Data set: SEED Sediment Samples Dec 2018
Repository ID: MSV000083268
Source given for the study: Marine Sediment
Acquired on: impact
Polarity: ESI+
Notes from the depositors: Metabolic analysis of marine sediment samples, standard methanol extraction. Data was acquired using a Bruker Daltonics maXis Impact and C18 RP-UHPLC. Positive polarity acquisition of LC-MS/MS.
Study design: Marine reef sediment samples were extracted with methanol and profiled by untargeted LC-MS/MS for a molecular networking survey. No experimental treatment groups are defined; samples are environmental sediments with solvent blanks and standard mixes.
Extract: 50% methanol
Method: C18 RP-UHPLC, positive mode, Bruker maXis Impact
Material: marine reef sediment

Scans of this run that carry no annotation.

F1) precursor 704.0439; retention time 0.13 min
{644.009(1.000) 602.026(0.126) 645.036(0.098) 622.020(0.048)}

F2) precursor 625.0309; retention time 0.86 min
{622.029(1.000) 623.031(0.178) 540.007(0.124) 477.990(0.046)}

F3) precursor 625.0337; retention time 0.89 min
{622.028(1.000) 623.031(0.177) 540.006(0.110) 477.990(0.043) 558.018(0.041)}

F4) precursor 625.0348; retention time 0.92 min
{622.029(1.000) 623.032(0.172) 540.007(0.109) 477.989(0.041)}

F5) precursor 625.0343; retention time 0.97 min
{622.029(1.000) 623.032(0.168) 540.007(0.112) 477.989(0.046)}

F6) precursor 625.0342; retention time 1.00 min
{622.029(1.000) 623.032(0.177) 540.006(0.124) 477.990(0.047)}

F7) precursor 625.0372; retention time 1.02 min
{622.029(1.000) 623.033(0.172) 540.007(0.121) 477.988(0.048) 558.016(0.040)}

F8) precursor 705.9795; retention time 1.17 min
{644.011(1.000) 705.982(0.163) 602.031(0.122) 645.011(0.107) 603.025(0.057)}

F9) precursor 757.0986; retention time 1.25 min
{644.012(1.000) 136.073(0.180) 645.015(0.175) 140.068(0.055)}

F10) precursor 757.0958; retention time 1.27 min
{644.013(1.000) 136.073(0.166) 645.018(0.123) 140.066(0.046)}

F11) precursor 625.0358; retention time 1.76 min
{622.029(1.000) 623.031(0.169) 540.006(0.112) 477.989(0.041)}

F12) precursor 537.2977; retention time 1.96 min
{311.128(1.000) 329.138(0.829) 491.288(0.200) 283.135(0.197) 312.132(0.197) 265.123(0.182) 301.144(0.170) 330.142(0.162) 249.156(0.126) 302.142(0.045) 492.297(0.043)}

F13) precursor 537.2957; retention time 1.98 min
{311.128(1.000) 329.138(0.565) 491.293(0.216) 283.134(0.215) 312.130(0.214) 301.143(0.208) 249.156(0.136) 265.124(0.133) 330.140(0.074) 284.133(0.054) 492.292(0.047)}

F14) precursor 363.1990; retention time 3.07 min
{361.183(1.000) 363.198(0.632)}

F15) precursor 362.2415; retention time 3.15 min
{362.241(1.000)}

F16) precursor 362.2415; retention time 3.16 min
{362.241(1.000)}

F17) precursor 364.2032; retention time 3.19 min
{362.242(1.000) 364.202(0.098)}

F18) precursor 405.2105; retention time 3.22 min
{405.210(1.000) 80.948(0.021)}

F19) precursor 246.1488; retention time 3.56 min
{237.143(1.000) 228.138(0.722) 246.149(0.410) 219.132(0.189) 183.107(0.097) 166.016(0.091) 184.029(0.080) 201.131(0.077) 224.138(0.076) 133.064(0.073) 174.105(0.073) 202.106(0.071) 210.132(0.059) 148.009(0.058)}

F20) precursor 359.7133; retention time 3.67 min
{89.059(1.000) 133.086(0.769) 277.096(0.463) 251.083(0.376) 189.044(0.375) 233.073(0.362) 240.110(0.332) 207.056(0.320) 177.115(0.246) 163.028(0.179) 321.120(0.173) 337.172(0.149) 161.065(0.147) 196.087(0.144)}

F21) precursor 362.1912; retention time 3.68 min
{362.189(1.000) 133.087(0.563) 89.061(0.557) 360.187(0.208) 207.054(0.191)}

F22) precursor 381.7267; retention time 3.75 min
{89.060(1.000) 133.087(0.769) 177.110(0.604) 233.066(0.515) 277.099(0.454) 251.082(0.341) 240.111(0.236) 80.950(0.228) 207.052(0.210)}

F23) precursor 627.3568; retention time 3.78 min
{627.356(1.000) 624.036(0.211) 542.010(0.041) 625.031(0.039) 623.041(0.020) 479.995(0.018)}

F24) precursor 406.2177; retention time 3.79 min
{406.217(1.000) 89.060(0.206) 133.086(0.135) 177.113(0.075) 403.710(0.067) 403.209(0.048) 221.138(0.037) 233.073(0.031) 404.213(0.022) 196.085(0.018) 218.097(0.018) 251.079(0.016) 174.073(0.014) 277.094(0.014)}

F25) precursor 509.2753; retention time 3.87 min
{509.274(1.000) 506.264(0.141) 506.769(0.079) 393.209(0.073) 481.262(0.070) 89.061(0.065) 437.235(0.062) 133.086(0.055) 507.272(0.050) 349.182(0.038) 449.237(0.037) 493.261(0.029) 177.114(0.023) 405.208(0.020)}

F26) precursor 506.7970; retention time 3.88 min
{133.085(1.000) 89.060(0.812) 393.211(0.740) 437.237(0.728) 349.182(0.649) 449.235(0.504) 481.260(0.483) 493.261(0.432) 177.113(0.374) 305.157(0.333) 494.267(0.312) 482.272(0.279) 438.236(0.268) 405.216(0.241)}

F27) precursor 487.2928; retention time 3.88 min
{450.244(1.000) 450.746(0.489) 89.061(0.284) 133.086(0.229) 451.247(0.219) 451.746(0.135) 177.112(0.067) 101.057(0.056) 134.088(0.046) 189.117(0.040)}

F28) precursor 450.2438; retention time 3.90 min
{450.244(1.000) 133.086(0.101) 89.060(0.097) 447.236(0.090) 177.112(0.073) 447.733(0.048) 144.077(0.036) 233.071(0.018) 189.043(0.017) 277.099(0.016) 448.242(0.016) 221.141(0.013) 166.089(0.012) 251.081(0.012)}

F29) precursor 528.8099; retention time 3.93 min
{133.086(1.000) 89.061(0.932) 481.261(0.854) 437.233(0.820) 177.111(0.787) 525.291(0.577) 393.207(0.548) 349.184(0.454) 449.238(0.427) 493.269(0.313) 405.207(0.286) 305.155(0.266) 394.212(0.247) 175.098(0.239)}

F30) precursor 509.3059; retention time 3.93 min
{472.255(1.000) 472.758(0.690) 473.258(0.310) 133.086(0.248) 89.061(0.206) 145.084(0.108) 473.759(0.085) 102.070(0.058) 87.047(0.055) 175.091(0.054) 488.722(0.054) 177.124(0.049) 277.092(0.049)}

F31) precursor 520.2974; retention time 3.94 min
{133.086(1.000) 89.060(0.722) 437.234(0.423) 177.113(0.364) 481.254(0.342) 393.215(0.329) 438.247(0.281) 493.260(0.234) 361.189(0.207) 349.182(0.185) 450.243(0.173) 405.213(0.167) 87.046(0.159)}

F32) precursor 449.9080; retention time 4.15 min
{449.905(1.000) 89.060(0.677) 448.237(0.545) 437.236(0.510) 447.901(0.489) 133.087(0.436) 361.184(0.309) 233.067(0.281) 277.089(0.236) 261.128(0.212) 207.052(0.197) 243.117(0.184) 189.045(0.172) 405.212(0.161)}

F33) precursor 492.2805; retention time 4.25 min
{133.085(1.000) 89.060(0.700) 481.263(0.492) 449.236(0.471) 177.113(0.428) 437.234(0.357) 405.209(0.303) 393.210(0.267) 450.241(0.254) 482.275(0.236) 277.094(0.226) 255.118(0.217) 349.184(0.204) 134.090(0.196)}

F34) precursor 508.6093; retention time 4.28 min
{508.609(1.000) 89.060(0.480) 506.603(0.344) 481.264(0.187) 133.085(0.170) 506.940(0.170) 177.113(0.169) 437.231(0.137) 493.263(0.135) 393.213(0.089) 405.212(0.075) 450.236(0.075) 449.234(0.072) 349.186(0.071)}

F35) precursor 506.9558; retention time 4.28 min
{133.085(1.000) 89.059(0.484) 177.113(0.400) 481.266(0.385) 437.235(0.334) 493.256(0.263) 144.076(0.255) 449.241(0.202) 243.119(0.138) 482.260(0.121) 405.215(0.119) 349.183(0.116) 221.140(0.107) 393.205(0.104)}

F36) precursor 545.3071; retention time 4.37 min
{133.086(1.000) 89.060(0.751) 177.113(0.296) 73.029(0.190) 101.060(0.102) 80.055(0.098) 87.043(0.097) 134.089(0.095) 102.069(0.089) 124.083(0.085) 145.087(0.080) 155.099(0.068) 144.075(0.065) 437.238(0.054)}

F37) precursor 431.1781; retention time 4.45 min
{431.178(1.000) 124.937(0.140) 287.063(0.120) 185.115(0.044) 288.066(0.012) 145.122(0.006) 425.161(0.006)}

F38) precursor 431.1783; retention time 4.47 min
{431.178(1.000) 124.937(0.160) 287.063(0.136) 185.115(0.047) 288.064(0.013)}

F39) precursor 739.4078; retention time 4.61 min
{739.406(1.000) 737.420(0.073)}

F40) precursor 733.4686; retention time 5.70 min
{733.471(1.000) 323.258(0.163) 730.451(0.057) 731.446(0.056) 701.424(0.053) 133.084(0.052) 392.884(0.039)}

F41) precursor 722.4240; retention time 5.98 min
{602.361(1.000) 284.165(0.613) 448.222(0.528) 137.132(0.410) 454.342(0.389) 584.347(0.360) 437.322(0.325) 603.357(0.315) 285.168(0.297) 449.217(0.282) 665.367(0.263) 466.236(0.249) 601.376(0.233) 258.185(0.224)}

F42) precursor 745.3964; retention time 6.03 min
{745.394(1.000) 382.881(0.018)}

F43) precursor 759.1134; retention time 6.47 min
{307.265(1.000) 133.086(0.269) 308.268(0.222) 140.070(0.216) 226.950(0.208) 525.282(0.166) 756.473(0.141) 757.417(0.139) 352.901(0.113)}

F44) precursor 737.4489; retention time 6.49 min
{737.447(1.000) 307.266(0.122) 734.436(0.054) 734.763(0.040) 177.112(0.036) 89.060(0.035) 308.268(0.034) 133.087(0.030) 525.296(0.026) 735.438(0.019) 734.097(0.019) 680.391(0.017) 671.415(0.016) 569.321(0.014)}

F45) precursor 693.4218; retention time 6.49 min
{693.420(1.000) 690.410(0.202) 690.073(0.129) 307.264(0.123) 690.745(0.104) 133.086(0.070) 308.267(0.055) 646.383(0.053) 691.084(0.037) 675.404(0.035) 89.061(0.033) 646.043(0.031) 305.161(0.024) 95.086(0.022)}

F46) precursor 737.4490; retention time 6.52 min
{737.447(1.000) 307.264(0.192) 133.087(0.052) 308.265(0.051) 734.433(0.040) 89.060(0.030) 734.768(0.017) 734.101(0.017) 735.437(0.015) 734.937(0.015) 437.240(0.014) 177.112(0.014) 525.284(0.014) 481.263(0.010)}

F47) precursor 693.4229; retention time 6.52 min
{693.421(1.000) 307.263(0.171) 690.410(0.165) 690.075(0.090) 690.743(0.053) 133.085(0.040) 691.076(0.038) 308.267(0.035) 646.048(0.023) 675.396(0.022) 646.378(0.021) 89.060(0.017) 437.236(0.015) 177.110(0.014)}

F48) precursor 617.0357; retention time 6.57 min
{617.031(1.000) 540.007(0.888) 477.990(0.340) 558.017(0.319) 475.994(0.212) 455.990(0.197) 393.971(0.182) 318.241(0.139) 307.264(0.114) 415.972(0.111) 413.980(0.091) 331.953(0.086) 133.085(0.075) 308.268(0.063)}

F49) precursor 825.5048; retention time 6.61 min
{825.504(1.000) 307.264(0.245) 226.949(0.082) 133.087(0.071) 823.493(0.059) 227.959(0.049)}

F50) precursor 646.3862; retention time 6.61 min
{213.184(1.000) 644.013(0.342) 644.383(0.298) 89.059(0.230) 214.186(0.155) 644.876(0.129)}

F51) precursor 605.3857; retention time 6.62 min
{605.384(1.000) 602.353(0.102) 262.925(0.054)}

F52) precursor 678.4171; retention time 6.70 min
{678.416(1.000) 307.264(0.107) 308.267(0.028) 133.084(0.020) 89.059(0.017) 166.090(0.014) 612.871(0.013) 263.234(0.010) 675.414(0.009) 95.087(0.009) 123.115(0.008) 144.076(0.007) 221.136(0.007) 309.274(0.007)}

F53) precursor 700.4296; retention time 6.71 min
{700.429(1.000) 307.262(0.102) 634.391(0.064) 308.268(0.023) 133.086(0.022) 634.885(0.019) 144.076(0.018) 635.392(0.012) 188.100(0.012) 89.062(0.012) 158.964(0.011) 226.950(0.011) 643.378(0.011) 134.089(0.011)}

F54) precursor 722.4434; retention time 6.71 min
{722.442(1.000) 656.400(0.122) 307.261(0.102) 656.909(0.094) 343.223(0.058) 657.404(0.047) 200.954(0.028) 524.764(0.025) 371.161(0.024) 308.263(0.023) 90.977(0.023)}

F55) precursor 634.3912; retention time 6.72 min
{634.390(1.000) 307.263(0.083) 308.268(0.021) 568.351(0.014) 568.853(0.014) 133.084(0.011) 631.382(0.009) 144.077(0.008) 166.090(0.007) 177.114(0.007) 245.227(0.006) 577.337(0.006) 89.061(0.006) 95.087(0.005)}

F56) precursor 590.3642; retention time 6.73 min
{590.364(1.000) 307.263(0.089) 308.268(0.019) 524.321(0.017) 133.087(0.015) 109.100(0.013) 177.112(0.012) 89.061(0.011) 587.355(0.010) 144.078(0.009) 524.830(0.008) 121.100(0.007) 245.227(0.007) 588.360(0.007)}

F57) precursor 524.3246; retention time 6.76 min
{524.325(1.000) 307.262(0.126) 89.059(0.036) 95.087(0.028) 177.110(0.018) 246.236(0.018) 521.331(0.016) 121.100(0.016) 131.085(0.014) 91.056(0.014)}

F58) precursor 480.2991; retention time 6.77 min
{480.300(1.000) 307.264(0.547) 95.084(0.251) 308.271(0.188) 81.072(0.179)}

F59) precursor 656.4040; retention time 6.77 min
{656.404(1.000) 307.263(0.090) 590.367(0.031) 308.266(0.024) 133.088(0.018) 590.862(0.014) 653.394(0.012) 591.360(0.011) 393.213(0.011) 89.060(0.010) 123.118(0.010) 165.165(0.010) 309.267(0.008)}

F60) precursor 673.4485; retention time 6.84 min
{673.450(1.000) 227.201(0.057) 228.203(0.019) 607.877(0.011) 200.958(0.010) 670.412(0.010) 607.364(0.010) 671.399(0.008) 226.950(0.007) 166.095(0.007) 133.081(0.006)}

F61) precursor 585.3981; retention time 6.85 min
{227.200(1.000) 228.205(0.113)}

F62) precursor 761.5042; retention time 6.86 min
{761.504(1.000) 226.948(0.099) 216.925(0.054) 140.068(0.048) 695.430(0.042) 158.965(0.040) 759.459(0.033)}

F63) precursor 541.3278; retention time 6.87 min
{541.327(1.000) 227.201(0.204) 228.204(0.032) 89.060(0.010) 133.087(0.010)}

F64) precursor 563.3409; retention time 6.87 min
{563.341(1.000) 227.201(0.212) 497.301(0.073) 497.801(0.038) 228.204(0.032) 498.300(0.010) 89.061(0.009)}

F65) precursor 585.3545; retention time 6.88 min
{585.353(1.000) 519.314(0.246) 227.202(0.159) 519.813(0.076) 475.289(0.068) 497.300(0.046) 520.320(0.035) 228.205(0.029) 475.788(0.020) 133.086(0.019) 485.258(0.018) 453.275(0.014) 483.270(0.014) 582.348(0.013)}

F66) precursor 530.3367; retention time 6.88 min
{497.300(1.000) 227.200(0.758) 497.803(0.444) 228.205(0.128) 498.304(0.127)}

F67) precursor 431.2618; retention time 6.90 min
{227.200(1.000) 431.261(0.627) 228.204(0.140) 89.060(0.078) 428.754(0.063) 174.073(0.058) 428.252(0.045)}

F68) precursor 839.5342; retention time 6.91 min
{839.534(1.000) 227.201(0.015) 228.203(0.010)}

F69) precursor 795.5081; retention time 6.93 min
{795.508(1.000) 663.429(0.014) 227.200(0.014) 228.204(0.008)}

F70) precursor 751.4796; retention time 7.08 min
{751.484(1.000) 216.926(0.073)}

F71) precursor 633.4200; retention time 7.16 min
{633.418(1.000) 226.952(0.057) 631.375(0.040) 307.259(0.037) 158.962(0.024)}

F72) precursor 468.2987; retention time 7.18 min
{468.299(1.000) 140.067(0.134) 89.063(0.085) 131.085(0.054) 194.934(0.048)}

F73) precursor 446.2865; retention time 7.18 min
{446.285(1.000) 443.335(0.108) 444.293(0.072)}

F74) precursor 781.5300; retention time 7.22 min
{781.529(1.000) 276.229(0.053) 303.234(0.013) 226.951(0.012) 277.235(0.012) 779.471(0.008) 744.470(0.007)}

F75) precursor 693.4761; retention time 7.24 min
{693.476(1.000) 437.193(0.017) 226.950(0.012) 216.924(0.011) 200.951(0.007) 656.396(0.007) 307.264(0.007) 304.235(0.007) 175.151(0.006) 227.950(0.005) 158.963(0.005)}

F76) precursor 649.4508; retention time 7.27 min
{649.450(1.000) 200.954(0.030) 216.924(0.027) 303.229(0.026)}

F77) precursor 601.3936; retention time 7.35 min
{601.393(1.000) 200.952(0.124) 319.169(0.083) 158.965(0.047) 90.976(0.033) 226.948(0.032) 264.927(0.030) 599.396(0.030)}

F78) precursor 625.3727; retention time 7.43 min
{622.029(1.000) 623.032(0.242) 540.006(0.116) 625.372(0.054) 477.990(0.041)}

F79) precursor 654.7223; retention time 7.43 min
{654.721(1.000) 610.684(0.113) 611.033(0.099) 611.365(0.063) 651.907(0.057) 307.264(0.055) 308.271(0.042)}

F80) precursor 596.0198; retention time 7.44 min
{596.019(1.000) 200.951(0.176) 592.857(0.067) 227.200(0.060) 89.061(0.051) 128.954(0.048) 307.260(0.044) 551.993(0.040)}

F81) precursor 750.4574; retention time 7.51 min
{750.456(1.000) 307.266(0.084) 684.417(0.023) 308.269(0.015) 133.085(0.015) 177.112(0.013) 684.921(0.013) 158.966(0.011) 226.951(0.010) 714.416(0.009) 747.426(0.008) 309.274(0.006) 569.326(0.006) 93.071(0.006)}

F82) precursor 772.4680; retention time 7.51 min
{772.468(1.000) 307.264(0.078) 308.265(0.028) 706.425(0.024) 706.926(0.023) 226.953(0.013) 89.062(0.012) 133.086(0.010) 177.111(0.009) 757.426(0.008) 707.439(0.007) 90.975(0.007) 200.950(0.007) 95.087(0.006)}

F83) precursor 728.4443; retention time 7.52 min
{728.442(1.000) 307.263(0.073) 133.085(0.027) 308.268(0.015) 89.061(0.014) 158.965(0.014) 177.112(0.012) 216.923(0.012) 226.955(0.011) 400.827(0.010) 725.935(0.009) 662.415(0.009) 95.087(0.008) 109.098(0.007)}

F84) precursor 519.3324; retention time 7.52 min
{519.332(1.000) 128.955(0.031)}

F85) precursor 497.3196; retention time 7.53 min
{497.319(1.000) 147.105(0.026) 103.077(0.019) 377.216(0.019) 151.082(0.017)}

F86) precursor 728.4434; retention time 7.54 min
{728.442(1.000) 307.262(0.054) 662.904(0.021) 308.264(0.019) 662.399(0.015) 255.229(0.014) 89.060(0.012) 200.951(0.011) 158.965(0.010) 663.422(0.009) 109.100(0.008) 481.263(0.008) 507.287(0.008) 725.761(0.008)}

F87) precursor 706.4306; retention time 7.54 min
{706.429(1.000) 307.263(0.085) 640.384(0.027) 200.952(0.016) 89.059(0.015) 158.964(0.014) 644.005(0.014) 507.268(0.013) 174.957(0.011) 226.951(0.011) 308.271(0.011) 437.230(0.010) 351.298(0.010) 90.976(0.009)}

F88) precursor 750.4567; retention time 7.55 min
{750.456(1.000) 684.408(0.072) 684.924(0.051) 216.922(0.041) 307.262(0.039) 308.265(0.033) 507.276(0.024) 685.425(0.023) 133.087(0.021) 226.952(0.017) 158.963(0.017) 263.234(0.016) 218.921(0.015) 680.081(0.014)}

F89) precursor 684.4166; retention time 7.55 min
{684.415(1.000) 307.263(0.040) 255.233(0.026) 226.950(0.023) 507.273(0.019) 90.977(0.013) 109.103(0.011) 133.089(0.011) 177.109(0.010)}

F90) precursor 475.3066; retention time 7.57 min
{475.305(1.000) 200.953(0.052)}

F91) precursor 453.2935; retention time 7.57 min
{453.293(1.000) 103.074(0.026) 129.072(0.023) 151.084(0.018) 333.189(0.015)}
